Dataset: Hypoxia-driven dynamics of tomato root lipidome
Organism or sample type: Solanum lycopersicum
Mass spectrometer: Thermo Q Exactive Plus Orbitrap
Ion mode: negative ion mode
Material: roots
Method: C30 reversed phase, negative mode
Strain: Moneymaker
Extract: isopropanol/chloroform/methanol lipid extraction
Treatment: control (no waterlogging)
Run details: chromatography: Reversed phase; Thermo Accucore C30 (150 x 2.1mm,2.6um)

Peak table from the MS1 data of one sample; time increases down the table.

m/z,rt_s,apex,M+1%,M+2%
100.9286,194,5.6e4,-,-
115.9150,196,2.1e5,-,-
115.9594,196,1.4e5,-,-
468.3695,197,6.0e4,-,-
513.3692,199,5.2e4,-,-
497.2889,200,1.5e5,-,-
566.3464,200,1.4e5,36,-
432.2969,200,9.2e4,-,-
299.2018,200,6.1e4,-,-
130.9278,202,3.9e5,-,-
115.9153,202,1.9e5,-,-
572.3843,202,1.8e5,-,-
444.1249,202,1.3e5,33,-
399.1268,202,7.0e4,-,-
144.9174,203,1.2e5,-,-
401.8809,203,9.7e4,-,-
112.9804,207,8.3e4,-,-
484.3318,208,4.7e5,-,-
128.9273,208,2.1e5,-,-
115.9606,208,1.5e5,-,-
478.2940,208,1.4e5,47,-
425.2581,208,1.2e5,-,-
193.9308,208,9.4e4,-,-
494.2890,208,7.3e4,-,-
334.8553,208,5.3e4,-,-
200.8511,210,4.0e5,-,-
197.8559,210,2.3e5,-,-
219.1636,210,2.3e5,-,-
219.2816,210,1.5e5,14,-
144.9793,210,8.9e4,-,-
971.6826,210,8.0e4,-,-
183.9335,210,6.1e4,-,-
300.7765,210,5.8e4,-,-
219.2077,210,5.1e4,-,-
295.2280,211,1.1e5,-,-
468.2999,211,5.5e4,-,-
219.0706,213,1.6e5,-,-
219.1854,215,2.2e5,-,-
181.8886,215,5.6e4,-,-
136.8904,216,4.7e5,-,-
